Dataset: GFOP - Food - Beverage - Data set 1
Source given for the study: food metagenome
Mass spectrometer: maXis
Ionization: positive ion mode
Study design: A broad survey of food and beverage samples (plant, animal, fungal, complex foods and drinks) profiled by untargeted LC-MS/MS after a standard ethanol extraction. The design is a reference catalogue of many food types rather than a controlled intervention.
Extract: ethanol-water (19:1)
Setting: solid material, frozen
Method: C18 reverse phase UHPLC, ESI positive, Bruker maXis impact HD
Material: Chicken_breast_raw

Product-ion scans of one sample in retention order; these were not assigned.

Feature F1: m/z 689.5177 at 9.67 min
#1 689.5177=100
#2 685.9628=13
#3 686.4666=8
#4 184.0735=3
#5 687.4670=3
#6 686.9636=2
#7 133.0843=1
#8 685.4837=1
#9 177.1070=1
#10 656.4390=1

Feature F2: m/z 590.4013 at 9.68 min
#1 590.4002=100
#2 587.0462=8
#3 587.3809=5
#4 587.7099=4
#5 587.4437=3
#6 587.5495=3
#7 133.0839=3
#8 89.0600=2
#9 491.2896=2
#10 586.7073=2
#11 441.3238=1
#12 177.1133=1

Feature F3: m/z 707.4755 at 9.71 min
#1 707.4744=100
#2 704.5080=4
#3 705.4825=3
#4 133.0864=3
#5 177.1121=3
#6 184.0741=2
#7 89.0603=2
#8 117.0908=2
#9 650.0861=2
#10 705.4235=1
#11 650.4213=1
#12 85.1028=1

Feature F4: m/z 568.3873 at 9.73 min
#1 568.3875=100
#2 282.2796=3
#3 184.0730=3
#4 133.0853=2
#5 310.3071=2
#6 89.0611=2
#7 177.1095=2
#8 158.0951=2
#9 553.3182=2
#10 231.0824=1
#11 565.4099=1

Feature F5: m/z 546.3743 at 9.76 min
#1 546.3746=100
#2 184.0733=9
#3 528.4882=3
#4 543.0317=2

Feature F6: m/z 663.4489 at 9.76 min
#1 663.4467=100
#2 133.0865=3
#3 347.2044=3
#4 660.4230=3
#5 661.4427=3
#6 660.4713=3
#7 333.1850=3
#8 184.0713=3
#9 660.7494=2
#10 447.2649=2
#11 199.0941=2
#12 139.1485=2
#13 451.3739=1
#14 660.0852=1

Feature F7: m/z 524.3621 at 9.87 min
#1 524.3604=100
#2 184.0733=25
#3 522.5963=14
#4 259.0583=8
#5 481.2861=5
#6 485.3491=3
#7 133.0845=3
#8 381.3395=2

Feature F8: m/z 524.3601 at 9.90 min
#1 524.3613=100
#2 184.0735=44
#3 522.5961=31
#4 124.9995=5
#5 481.2791=5
#6 133.0843=4

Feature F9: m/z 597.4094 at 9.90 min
#1 597.4085=100
#2 133.0850=3
#3 177.1135=2
#4 89.0616=2
#5 595.3989=2
#6 361.2254=2
#7 594.4150=1
#8 594.3661=1
#9 225.2587=1

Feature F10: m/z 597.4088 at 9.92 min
#1 597.4079=100
#2 133.0847=4
#3 89.0605=3
#4 594.3913=3
#5 595.4053=2
#6 595.4611=2

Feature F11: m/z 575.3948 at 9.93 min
#1 575.3940=100
#2 572.4258=3
#3 572.3882=2
#4 573.4928=2
#5 572.7048=2
#6 572.0372=2
#7 85.1010=2
#8 133.0873=2

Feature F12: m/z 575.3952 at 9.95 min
#1 575.3961=100
#2 184.0755=4
#3 573.4916=3
#4 133.0866=3
#5 89.0611=2
#6 177.1099=2
#7 85.1026=2
#8 572.4189=2
#9 572.3790=2
#10 567.3249=2
#11 180.1023=1
#12 359.2094=1
